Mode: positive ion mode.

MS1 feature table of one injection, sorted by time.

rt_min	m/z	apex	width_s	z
11.11	184.068	2.0e0	3	-
11.12	260.897	4.1e0	3	-
11.14	111.522	2.6e1	32	-
11.14	139.993	2.5e1	4	-
11.14	146.987	4.1e0	5	-
11.14	126.978	3.0e0	5	-
11.15	412.221	9.1e0	5	-
11.15	413.212	3.0e0	6	-
11.15	596.318	1.0e1	5	-
11.17	130.971	3.2e1	8	-
11.17	182.984	2.1e1	8	-
11.17	110.525	6.1e0	6	-
11.17	523.701	4.1e0	4	-
11.17	100.958	3.7e0	3	-
11.17	291.199	3.0e0	4	-
11.18	112.520	1.6e1	10	-
11.18	165.986	6.1e0	5	-
11.18	129.951	3.0e0	4	-
11.18	109.104	2.0e0	4	-
11.19	159.972	1.1e1	6	-
11.19	169.980	9.8e0	3	-
11.20	102.126	2.0e0	5	-
11.20	139.989	3.2e1	5	-
11.20	558.170	5.1e0	3	-
11.20	288.625	2.0e0	5	-
11.21	142.957	4.3e0	5	-
11.22	113.018	2.1e1	23	-
11.22	153.984	9.1e0	5	-
11.22	145.966	5.9e0	4	-
11.22	335.159	3.0e0	5	-
11.23	100.012	1.5e1	3	-
11.24	101.506	6.1e0	3	-
11.24	277.138	2.0e0	4	-
11.24	470.284	2.0e0	4	-
11.25	144.978	4.1e0	4	-
11.25	187.994	3.0e0	4	-
11.26	533.389	3.0e0	3	-
11.27	413.247	5.1e0	5	-
11.27	499.313	3.0e0	4	-
11.28	115.971	2.4e1	5	-
11.28	480.298	1.2e1	5	-
11.29	130.009	1.0e1	2	-
11.29	117.957	8.9e0	4	-
11.29	501.151	3.0e0	3	-
11.30	113.014	1.7e1	3	-
11.30	149.035	6.6e0	7	-
11.31	139.993	3.6e1	25	-
11.31	128.953	2.5e1	7	-
11.31	138.968	5.1e0	5	-
11.31	287.884	3.0e0	5	-
11.31	354.287	1.2e1	4	-
11.31	527.238	8.1e0	5	-
11.31	368.161	6.1e0	4	-
11.32	288.637	6.1e0	5	-
11.32	127.969	4.1e0	6	-
11.33	184.990	2.9e1	5	-
11.33	182.985	1.8e1	4	-
11.33	140.961	7.1e0	4	-
11.33	443.257	2.0e0	4	-
11.34	489.260	9.1e0	5	-
11.34	482.328	7.1e0	5	-
11.34	355.285	6.1e0	5	-
11.34	102.127	4.1e0	8	-
11.34	313.911	4.1e0	5	-
11.35	143.961	1.9e1	3	-
11.35	102.039	3.6e0	5	-
11.35	139.022	3.0e0	4	-
11.36	635.217	1.8e1	4	-
11.36	261.233	1.1e1	5	-
11.37	140.991	1.8e1	2	-
11.37	153.986	7.1e0	4	-
11.37	478.934	2.0e0	5	-
11.37	186.964	3.6e1	7	-
11.37	279.248	3.0e0	5	-
11.38	128.957	3.0e1	10	-
11.38	288.644	9.1e0	6	-
11.38	240.100	9.1e0	4	-
11.38	156.997	8.1e0	7	-
11.38	130.004	6.1e0	4	-
11.38	287.139	5.1e0	5	-
11.38	524.635	2.0e0	4	-
11.39	470.251	8.1e0	3	-
11.39	110.519	7.1e0	5	-
11.40	130.970	2.3e1	4	-
11.40	141.990	1.6e1	4	-
11.40	261.221	1.1e1	4	-
11.40	101.073	7.1e0	7	-
11.41	507.274	1.0e1	6	-
11.41	169.978	8.4e0	4	-
11.41	137.967	5.1e0	7	-
11.41	290.142	2.0e0	5	-
11.42	184.988	3.0e1	3	-
11.42	100.016	8.1e0	3	-
11.42	112.522	1.4e1	6	-
11.42	140.953	6.3e0	5	-
11.43	452.250	2.2e1	9	-
11.43	110.524	4.1e0	4	-
11.44	143.969	1.9e1	3	-
11.44	182.992	1.5e1	4	-
11.45	497.314	1.7e1	3	-
11.45	115.973	1.4e1	4	-
11.45	111.984	9.2e0	4	-
11.45	159.966	6.1e0	3	-
11.45	293.216	4.1e0	4	-
11.46	522.292	3.5e1	5	-
11.46	412.201	1.0e1	6	-
11.46	574.288	6.0e0	4	-
11.47	144.981	7.1e0	8	-
11.47	259.887	4.1e0	3	-
11.48	165.992	9.5e0	5	-
11.48	542.322	8.1e0	4	-
11.48	130.012	7.1e0	3	-
11.48	167.984	3.0e0	4	-
11.48	546.376	1.1e1	6	-
11.48	223.987	9.1e0	5	-
11.48	480.308	8.7e0	6	-
11.49	537.301	3.0e1	7	-
11.49	487.264	2.3e1	9	-
11.49	143.959	2.0e1	6	-
11.49	571.227	8.1e0	4	-
11.50	354.278	2.5e1	8	-
11.50	112.116	3.0e0	4	-
11.50	650.218	2.0e0	5	-
11.50	101.970	2.0e0	3	-
11.51	568.237	1.5e1	5	-
11.51	163.994	6.1e0	10	-
11.51	102.093	3.0e0	5	-
11.51	109.513	3.0e0	3	-
11.52	113.019	1.6e1	11	-
11.52	124.956	4.0e0	4	-
11.52	535.226	3.0e0	4	-
11.52	111.855	2.0e0	3	-
11.53	337.275	2.7e1	4	-
11.53	532.360	2.0e1	4	-
11.53	145.958	1.9e1	4	-
11.53	241.889	1.6e1	4	-
11.53	158.010	1.5e1	4	-
11.53	261.225	2.6e1	8	-
11.53	490.291	2.0e0	4	-
11.54	130.969	2.5e1	9	-
11.54	546.368	8.1e0	2	-
11.55	100.957	4.1e0	4	-
11.55	185.121	3.0e0	4	-
11.56	223.992	9.1e0	4	-
11.56	109.522	3.0e0	3	-
11.57	101.510	5.1e0	6	-
11.58	112.961	1.2e1	4	-
11.58	489.278	7.1e0	6	-
11.59	287.131	5.1e0	4	-
11.59	146.995	2.1e0	4	-
11.59	163.997	7.1e0	7	-
11.59	274.870	4.1e0	6	-
11.59	571.242	4.1e0	3	-
11.59	403.153	3.0e0	6	-
11.60	537.315	1.8e1	4	-
11.61	128.952	3.0e1	6	-
11.61	156.991	1.1e1	5	-
11.61	102.035	8.0e0	4	-
11.63	143.965	2.4e1	4	-
11.63	140.997	1.8e1	14	-
11.64	113.018	1.7e1	10	-
11.64	158.006	1.0e1	8	-
11.64	262.896	3.0e0	3	-
11.64	100.012	1.1e1	8	-
11.66	279.239	2.6e1	7	-
11.66	102.508	5.1e0	6	-
11.66	391.277	3.0e0	7	-
11.67	336.269	9.1e0	10	-
11.67	112.960	6.1e0	5	-
11.68	130.969	2.0e1	9	-
11.68	101.963	3.0e0	5	-
11.69	128.956	3.2e1	9	-
11.69	101.012	5.1e0	5	-
11.69	433.038	2.0e0	4	-
11.70	169.964	5.1e0	3	-
11.70	568.239	1.0e1	5	-
11.70	101.008	8.1e0	11	-
11.70	124.958	4.1e0	3	-
11.73	102.028	9.1e0	5	-
11.73	101.509	7.1e0	8	-
11.73	417.252	3.0e0	3	-
11.74	184.987	3.3e1	16	-
11.74	489.268	9.1e0	8	-
11.75	130.013	1.0e1	11	-
11.75	522.281	2.1e1	5	-
11.75	109.099	3.0e0	6	-
11.75	112.908	2.0e0	5	-
11.76	213.891	6.1e0	6	-
11.76	127.967	4.1e0	4	-
11.77	110.019	3.1e1	5	-
11.77	115.966	2.4e1	14	-
11.77	241.886	1.8e1	3	-
11.77	635.201	5.1e0	5	-
11.78	165.990	1.8e1	9	-
11.78	101.073	1.2e1	4	-
11.78	156.982	1.0e1	5	-
11.78	113.523	3.0e0	5	-
11.79	274.870	7.1e0	3	-
11.79	142.959	5.1e0	5	-
11.79	215.883	4.1e0	3	-
